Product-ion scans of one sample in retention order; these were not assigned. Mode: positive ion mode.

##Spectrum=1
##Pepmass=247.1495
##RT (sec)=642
# ProductMz Intensity
83.024 0.081
107.031 0.103
117.928 0.057
124.057 1.000
148.059 0.216
149.068 0.068
165.091 0.151
189.089 0.065
206.855 0.049

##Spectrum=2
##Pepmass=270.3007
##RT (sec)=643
# ProductMz Intensity
86.061 0.047
102.094 0.047
184.193 0.035
186.200 0.374
187.201 0.091
226.236 0.135
227.235 0.035
230.122 0.041
254.227 0.036
270.301 1.000

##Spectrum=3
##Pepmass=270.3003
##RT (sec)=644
# ProductMz Intensity
80.914 0.039
83.052 0.040
184.181 0.042
186.199 0.432
187.203 0.041
226.233 0.138
270.300 1.000

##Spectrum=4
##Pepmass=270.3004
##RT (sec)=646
# ProductMz Intensity
134.975 0.042
184.186 0.048
186.199 0.362
203.046 0.034
204.037 0.036
226.233 0.150
227.237 0.037
268.252 0.033
270.299 1.000

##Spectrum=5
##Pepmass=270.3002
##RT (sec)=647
# ProductMz Intensity
186.199 0.314
187.205 0.048
226.237 0.157
227.238 0.038
268.246 0.040
270.301 1.000

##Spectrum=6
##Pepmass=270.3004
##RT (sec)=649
# ProductMz Intensity
81.035 0.040
83.053 0.036
111.086 0.028
184.188 0.032
186.199 0.325
226.234 0.174
227.240 0.034
270.301 1.000

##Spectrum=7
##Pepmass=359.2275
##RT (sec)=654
# ProductMz Intensity
90.942 0.261
91.021 0.051
158.936 0.178
159.094 0.041
201.100 0.048
226.930 0.046
303.141 0.043
357.156 0.041
357.195 0.329
359.226 1.000

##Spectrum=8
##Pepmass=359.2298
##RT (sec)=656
# ProductMz Intensity
90.943 0.134
143.056 0.062
156.964 0.062
158.940 0.103
175.091 0.058
184.867 0.058
226.935 0.086
341.195 0.068
357.192 0.280
359.229 1.000

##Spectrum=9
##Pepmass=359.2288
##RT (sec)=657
# ProductMz Intensity
90.942 0.164
125.051 0.037
156.965 0.040
158.940 0.123
174.992 0.039
226.930 0.072
357.191 0.348
359.230 1.000

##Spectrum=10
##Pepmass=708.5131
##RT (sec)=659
# ProductMz Intensity
439.196 0.171
495.262 0.784
496.266 0.324
551.326 1.000
552.329 0.390
607.389 0.992
608.392 0.444
663.456 0.800
664.458 0.375
665.466 0.080

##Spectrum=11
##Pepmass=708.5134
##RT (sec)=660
# ProductMz Intensity
439.197 0.142
495.262 0.861
496.266 0.272
551.327 1.000
552.328 0.316
607.390 0.967
608.393 0.390
663.454 0.763
664.456 0.363
665.461 0.079

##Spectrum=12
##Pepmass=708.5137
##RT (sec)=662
# ProductMz Intensity
439.196 0.155
495.262 0.840
496.266 0.261
551.326 1.000
552.330 0.327
607.391 0.965
608.395 0.405
609.396 0.083
663.454 0.804
664.458 0.372

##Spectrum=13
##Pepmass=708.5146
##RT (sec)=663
# ProductMz Intensity
439.198 0.178
495.262 0.777
496.266 0.306
551.327 1.000
552.331 0.333
607.390 0.903
608.394 0.368
609.400 0.063
663.454 0.649
664.458 0.339

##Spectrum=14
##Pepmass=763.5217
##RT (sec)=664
# ProductMz Intensity
101.038 1.000
102.042 0.160
158.940 0.114
216.903 0.101
218.899 0.039
226.931 0.307
259.070 0.040
559.510 0.037
560.516 0.037
705.029 0.030

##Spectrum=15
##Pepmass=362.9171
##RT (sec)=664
# ProductMz Intensity
90.942 1.000
158.938 0.556
159.092 0.037
190.112 0.034
197.112 0.034
226.933 0.213
295.076 0.035
360.231 0.107
361.140 0.054
361.222 0.104

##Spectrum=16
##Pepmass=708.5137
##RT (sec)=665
# ProductMz Intensity
439.197 0.179
495.264 0.812
496.265 0.273
551.327 1.000
552.331 0.385
553.333 0.079
607.392 0.856
608.395 0.408
663.454 0.675
664.459 0.315

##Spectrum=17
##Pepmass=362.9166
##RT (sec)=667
# ProductMz Intensity
90.942 1.000
147.092 0.062
158.939 0.988
162.025 0.052
169.077 0.058
226.932 0.479
295.080 0.049
360.231 0.245
361.131 0.077
361.225 0.117

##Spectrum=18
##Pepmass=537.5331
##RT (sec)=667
# ProductMz Intensity
200.930 0.019
281.281 0.139
282.265 1.000
283.268 0.176
284.274 0.022
299.292 0.231
300.296 0.043
537.533 0.021

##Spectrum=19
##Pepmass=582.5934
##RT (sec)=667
# ProductMz Intensity
254.232 0.013
281.281 0.287
282.265 1.000
283.268 0.234
284.271 0.015
299.292 0.468
300.295 0.087
537.531 0.190
538.539 0.072
539.538 0.016

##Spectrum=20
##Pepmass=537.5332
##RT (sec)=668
# ProductMz Intensity
281.281 0.161
282.265 1.000
283.268 0.236
284.272 0.026
299.293 0.188
300.295 0.040
537.531 0.030

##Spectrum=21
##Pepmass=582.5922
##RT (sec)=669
# ProductMz Intensity
158.939 0.017
281.281 0.247
282.265 1.000
283.269 0.207
284.271 0.018
299.292 0.413
300.295 0.084
537.532 0.194
538.539 0.064
539.543 0.016

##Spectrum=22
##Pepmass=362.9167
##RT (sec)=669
# ProductMz Intensity
90.942 1.000
91.945 0.040
143.066 0.051
158.939 0.708
162.973 0.054
226.933 0.180
324.193 0.039
360.230 0.114
361.138 0.067
361.190 0.069

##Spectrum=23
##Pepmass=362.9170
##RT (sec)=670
# ProductMz Intensity
90.942 1.000
123.011 0.049
158.939 0.977
160.991 0.083
226.930 0.358
360.203 0.064
360.230 0.087
361.135 0.192
361.189 0.096
361.229 0.122

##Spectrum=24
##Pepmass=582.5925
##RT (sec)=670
# ProductMz Intensity
90.944 0.027
226.932 0.038
281.281 0.195
282.266 1.000
283.269 0.224
299.291 0.464
300.295 0.097
537.535 0.199
538.536 0.056
539.548 0.025

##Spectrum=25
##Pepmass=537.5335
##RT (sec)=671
# ProductMz Intensity
90.945 0.025
200.931 0.032
264.252 0.020
281.281 0.148
282.266 1.000
283.268 0.164
284.275 0.025
299.292 0.196
300.297 0.051
537.533 0.016

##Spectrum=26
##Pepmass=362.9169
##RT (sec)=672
# ProductMz Intensity
81.034 0.040
90.942 1.000
97.064 0.042
158.939 0.830
160.991 0.084
162.023 0.045
226.932 0.428
295.098 0.045
360.216 0.067
361.221 0.107

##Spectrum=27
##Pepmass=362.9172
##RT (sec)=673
# ProductMz Intensity
90.942 1.000
107.053 0.050
156.957 0.054
158.940 0.640
160.994 0.104
226.933 0.286
360.236 0.147
361.136 0.119
361.193 0.044
361.232 0.082

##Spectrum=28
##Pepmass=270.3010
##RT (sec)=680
# ProductMz Intensity
119.054 0.026
132.958 0.044
184.186 0.048
186.200 0.320
187.204 0.046
204.040 0.036
226.232 0.155
254.237 0.053
270.300 1.000

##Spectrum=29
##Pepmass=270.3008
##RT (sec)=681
# ProductMz Intensity
102.096 0.023
184.181 0.023
186.199 0.412
187.201 0.043
226.235 0.196
227.244 0.031
231.111 0.023
254.228 0.022
268.249 0.024
270.300 1.000

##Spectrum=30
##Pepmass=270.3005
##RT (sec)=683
# ProductMz Intensity
85.065 0.023
100.041 0.026
184.180 0.045
185.181 0.022
186.200 0.225
187.201 0.026
226.234 0.161
227.239 0.024
231.094 0.024
270.301 1.000

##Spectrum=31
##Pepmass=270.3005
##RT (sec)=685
# ProductMz Intensity
133.991 0.024
184.181 0.021
186.198 0.264
187.202 0.040
204.040 0.040
226.235 0.182
227.239 0.040
230.119 0.032
268.249 0.038
270.300 1.000

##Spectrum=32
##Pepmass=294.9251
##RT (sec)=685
# ProductMz Intensity
90.942 1.000
158.939 0.409
179.045 0.043
215.983 0.044
226.938 0.065
254.267 0.344
255.270 0.061

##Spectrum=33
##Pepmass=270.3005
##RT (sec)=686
# ProductMz Intensity
72.043 0.032
83.048 0.036
102.094 0.035
184.182 0.057
186.199 0.480
187.207 0.043
226.231 0.141
268.248 0.052
268.286 0.033
270.301 1.000

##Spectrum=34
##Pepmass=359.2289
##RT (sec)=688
# ProductMz Intensity
90.942 0.298
105.039 0.057
158.937 0.154
162.973 0.062
226.933 0.142
357.191 0.359
357.249 0.056
359.230 1.000

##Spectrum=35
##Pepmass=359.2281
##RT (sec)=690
# ProductMz Intensity
90.944 0.205
158.939 0.172
226.935 0.086
357.158 0.063
357.194 0.212
359.229 1.000

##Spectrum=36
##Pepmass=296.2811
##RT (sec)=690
# ProductMz Intensity
83.048 0.050
90.942 1.000
158.939 0.574
226.930 0.112
237.090 0.058
254.269 0.659
296.279 0.121

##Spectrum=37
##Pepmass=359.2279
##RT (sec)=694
# ProductMz Intensity
90.942 0.297
158.939 0.183
185.092 0.071
222.959 0.034
226.935 0.142
289.123 0.037
357.194 0.206
359.229 1.000

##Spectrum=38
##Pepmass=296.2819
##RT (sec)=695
# ProductMz Intensity
69.030 0.049
83.048 0.083
90.942 1.000
139.081 0.050
158.938 0.300
184.870 0.052
226.930 0.086
254.267 0.313
255.272 0.082
296.279 0.073

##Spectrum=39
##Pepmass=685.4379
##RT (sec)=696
# ProductMz Intensity
158.941 0.072
200.934 0.026
226.933 0.081
231.047 0.029
369.189 0.029
392.971 0.030
683.394 0.035
683.444 0.040
685.439 1.000

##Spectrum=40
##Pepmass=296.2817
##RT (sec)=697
# ProductMz Intensity
90.942 1.000
97.067 0.061
158.939 0.372
254.269 0.270
255.272 0.047
296.281 0.147

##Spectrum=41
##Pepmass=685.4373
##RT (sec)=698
# ProductMz Intensity
158.937 0.047
226.933 0.110
244.992 0.027
274.907 0.027
277.082 0.029
369.193 0.035
619.532 0.027
683.438 0.056
683.628 0.062
685.436 1.000

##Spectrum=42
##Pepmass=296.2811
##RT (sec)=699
# ProductMz Intensity
90.942 1.000
97.068 0.040
98.066 0.039
158.939 0.297
226.932 0.088
254.268 0.313
255.271 0.044
296.284 0.042

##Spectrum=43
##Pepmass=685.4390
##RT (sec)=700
# ProductMz Intensity
90.941 0.079
158.935 0.032
226.933 0.109
276.929 0.035
277.096 0.038
315.180 0.031
333.147 0.036
355.171 0.042
402.920 0.031
685.438 1.000

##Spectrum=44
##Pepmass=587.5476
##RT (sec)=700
# ProductMz Intensity
90.941 0.030
158.939 0.076
245.058 0.032
355.177 0.021
519.249 0.031
520.257 0.019
585.536 0.153
587.547 1.000

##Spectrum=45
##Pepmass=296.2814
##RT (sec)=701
# ProductMz Intensity
85.065 0.047
90.942 1.000
158.939 0.262
162.974 0.040
226.932 0.058
237.092 0.126
254.267 0.433
255.270 0.085
296.283 0.100

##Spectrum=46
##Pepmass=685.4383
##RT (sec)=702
# ProductMz Intensity
158.941 0.104
160.990 0.038
226.931 0.209
343.213 0.107
525.310 0.040
685.436 1.000

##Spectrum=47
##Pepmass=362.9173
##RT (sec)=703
# ProductMz Intensity
90.942 1.000
158.939 0.752
159.942 0.035
160.998 0.034
162.969 0.031
226.934 0.309
253.099 0.037
360.236 0.119
361.150 0.083
361.225 0.089

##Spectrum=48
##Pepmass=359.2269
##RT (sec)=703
# ProductMz Intensity
90.943 0.296
107.053 0.038
158.939 0.167
226.932 0.078
357.191 0.242
359.230 1.000

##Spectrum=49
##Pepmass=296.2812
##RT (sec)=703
# ProductMz Intensity
90.942 1.000
158.939 0.410
160.990 0.040
179.047 0.042
186.202 0.054
226.935 0.075
254.270 0.327
255.272 0.077

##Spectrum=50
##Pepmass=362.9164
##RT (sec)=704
# ProductMz Intensity
90.942 1.000
158.938 0.488
160.991 0.031
226.932 0.204
227.012 0.033
295.083 0.036
360.232 0.132
361.140 0.054
361.188 0.046
361.224 0.119

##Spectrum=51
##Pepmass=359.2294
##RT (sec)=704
# ProductMz Intensity
90.943 0.248
109.070 0.040
158.938 0.175
331.174 0.038
357.157 0.047
357.195 0.246
359.229 1.000

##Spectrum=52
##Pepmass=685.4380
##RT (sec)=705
# ProductMz Intensity
90.942 0.029
158.940 0.064
200.933 0.030
226.933 0.064
343.212 0.031
417.211 0.026
619.477 0.025
683.422 0.035
683.575 0.061
685.437 1.000

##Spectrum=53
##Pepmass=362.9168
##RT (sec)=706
# ProductMz Intensity
90.942 1.000
137.107 0.032
158.938 0.560
183.091 0.027
226.933 0.204
275.147 0.028
295.071 0.048
360.236 0.045
361.139 0.054
361.225 0.061

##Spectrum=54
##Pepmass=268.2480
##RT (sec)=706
# ProductMz Intensity
83.049 0.117
97.068 0.104
102.095 0.208
121.072 0.117
128.113 0.122
186.200 0.973
198.977 0.105
226.234 1.000
227.236 0.104
268.251 0.244

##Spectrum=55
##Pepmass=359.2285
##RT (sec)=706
# ProductMz Intensity
90.942 0.384
158.939 0.169
226.935 0.096
273.129 0.035
357.195 0.240
359.231 1.000

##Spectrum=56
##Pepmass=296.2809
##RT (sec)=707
# ProductMz Intensity
90.942 1.000
97.068 0.054
158.939 0.153
160.993 0.095
186.203 0.044
226.935 0.080
254.268 0.582
255.276 0.049
294.212 0.059
296.284 0.132

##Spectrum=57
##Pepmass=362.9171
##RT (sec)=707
# ProductMz Intensity
90.942 1.000
119.055 0.030
158.939 0.694
160.994 0.061
226.934 0.225
295.139 0.038
307.138 0.028
360.238 0.088
361.139 0.073
361.225 0.070

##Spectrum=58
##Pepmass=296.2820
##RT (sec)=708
# ProductMz Intensity
90.942 1.000
100.079 0.058
158.940 0.364
160.996 0.062
179.042 0.074
186.199 0.093
254.268 0.577
255.115 0.085
255.268 0.060
296.281 0.120

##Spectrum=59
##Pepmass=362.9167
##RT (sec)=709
# ProductMz Intensity
90.942 1.000
158.938 0.543
160.993 0.133
226.932 0.297
233.096 0.039
295.082 0.059
360.234 0.080
360.353 0.049
361.134 0.057
361.218 0.077

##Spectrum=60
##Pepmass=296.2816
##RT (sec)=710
# ProductMz Intensity
69.032 0.060
90.942 1.000
158.939 0.409
162.973 0.070
179.045 0.072
186.201 0.059
226.930 0.089
254.268 0.352
255.275 0.049
296.283 0.102

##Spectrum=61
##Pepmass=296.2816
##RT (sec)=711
# ProductMz Intensity
90.942 1.000
97.069 0.053
123.011 0.052
123.088 0.058
158.938 0.274
179.046 0.058
226.931 0.102
254.268 0.419
255.269 0.068
296.278 0.183

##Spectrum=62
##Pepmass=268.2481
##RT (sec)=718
# ProductMz Intensity
83.051 0.098
100.079 0.095
142.131 0.117
186.197 0.913
187.210 0.110
226.233 1.000
227.238 0.213

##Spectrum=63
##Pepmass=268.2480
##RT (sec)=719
# ProductMz Intensity
69.031 0.095
102.096 0.112
148.062 0.107
186.200 1.000
225.220 0.110
226.234 0.971
227.232 0.118
268.249 0.376

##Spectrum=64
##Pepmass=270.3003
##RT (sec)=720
# ProductMz Intensity
83.048 0.040
102.096 0.049
107.032 0.023
134.972 0.041
184.181 0.030
186.201 0.146
226.235 0.212
270.300 1.000

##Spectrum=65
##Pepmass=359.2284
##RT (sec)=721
# ProductMz Intensity
90.942 0.385
158.940 0.122
226.934 0.109
357.191 0.250
359.227 1.000

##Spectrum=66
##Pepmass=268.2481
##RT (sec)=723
# ProductMz Intensity
102.095 0.106
114.097 0.103
123.153 0.092
132.958 0.141
151.122 0.107
186.199 0.598
226.236 1.000
227.238 0.106
229.125 0.107

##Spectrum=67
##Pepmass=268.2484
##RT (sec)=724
# ProductMz Intensity
97.070 0.081
98.061 0.079
102.092 0.079
114.063 0.078
124.051 0.103
137.102 0.079
186.199 0.971
226.236 1.000
227.237 0.131
268.248 0.220

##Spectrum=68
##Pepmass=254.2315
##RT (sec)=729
# ProductMz Intensity
95.050 0.046
125.105 0.039
128.112 0.068
137.103 0.048
156.152 0.063
184.862 0.039
212.217 1.000
213.222 0.126
252.110 0.040
254.234 0.113

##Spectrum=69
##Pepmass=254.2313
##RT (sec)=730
# ProductMz Intensity
83.049 0.072
95.052 0.079
109.069 0.083
114.097 0.101
126.098 0.115
156.147 0.072
186.075 0.079
212.216 1.000
213.220 0.139
254.233 0.268

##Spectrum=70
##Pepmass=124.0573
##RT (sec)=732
# ProductMz Intensity
79.017 0.038
80.014 0.033
83.025 0.210
84.027 0.034
106.030 0.036
107.027 0.103
108.032 0.033
121.058 0.032
122.070 0.060
124.057 1.000

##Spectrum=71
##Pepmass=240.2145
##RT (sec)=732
# ProductMz Intensity
69.031 0.060
83.049 0.078
95.050 0.041
100.077 0.091
114.097 0.050
128.114 0.087
196.187 0.051
198.201 1.000
199.205 0.182
240.215 0.139

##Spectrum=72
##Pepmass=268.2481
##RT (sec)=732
# ProductMz Intensity
83.048 0.101
95.055 0.065
97.067 0.078
100.080 0.105
137.105 0.086
142.131 0.081
148.059 0.065
186.200 0.574
226.234 1.000
227.238 0.114

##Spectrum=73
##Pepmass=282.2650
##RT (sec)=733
# ProductMz Intensity
69.033 0.054
83.049 0.062
95.052 0.074
97.068 0.083
128.114 0.080
165.140 0.044
238.233 0.040
240.251 1.000
241.252 0.133
282.266 0.188

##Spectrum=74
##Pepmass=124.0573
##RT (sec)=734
# ProductMz Intensity
83.025 0.331
84.027 0.042
106.032 0.031
107.028 0.110
122.070 0.036
124.057 1.000

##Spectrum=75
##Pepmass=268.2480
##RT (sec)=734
# ProductMz Intensity
69.030 0.089
83.049 0.055
97.069 0.104
156.151 0.052
186.199 0.243
189.088 0.047
224.218 0.058
226.234 1.000
227.240 0.088
268.248 0.094

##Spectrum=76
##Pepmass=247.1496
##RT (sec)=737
# ProductMz Intensity
107.029 0.081
116.941 0.032
124.057 1.000
125.061 0.058
130.973 0.024
135.942 0.075
145.938 0.030
148.059 0.254
165.088 0.103
189.091 0.044

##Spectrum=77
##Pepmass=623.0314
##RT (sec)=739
# ProductMz Intensity
393.962 0.174
413.971 0.097
415.966 0.100
455.983 0.148
475.990 0.171
477.985 0.281
540.002 0.757
541.004 0.084
558.015 0.234
623.032 1.000

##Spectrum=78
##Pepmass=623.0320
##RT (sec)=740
# ProductMz Intensity
393.962 0.173
413.968 0.095
415.966 0.140
455.984 0.130
475.990 0.146
477.986 0.347
540.004 0.924
541.007 0.107
558.015 0.230
623.032 1.000

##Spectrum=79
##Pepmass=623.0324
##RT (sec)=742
# ProductMz Intensity
331.943 0.096
393.963 0.155
413.971 0.124
415.964 0.115
455.982 0.169
475.989 0.224
477.985 0.329
540.003 0.872
558.016 0.297
623.032 1.000

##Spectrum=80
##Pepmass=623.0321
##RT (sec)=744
# ProductMz Intensity
393.962 0.150
413.971 0.097
415.967 0.105
455.981 0.142
475.990 0.151
477.986 0.291
540.004 0.778
541.007 0.106
558.015 0.245
623.033 1.000

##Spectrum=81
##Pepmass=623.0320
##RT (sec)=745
# ProductMz Intensity
393.962 0.161
413.969 0.111
415.965 0.111
455.982 0.146
475.989 0.153
477.986 0.267
540.004 0.767
541.007 0.103
558.014 0.265
623.032 1.000

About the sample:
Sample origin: Lobophytum sp.
Mass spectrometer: maXis
Sample: material: soft coral extract
Data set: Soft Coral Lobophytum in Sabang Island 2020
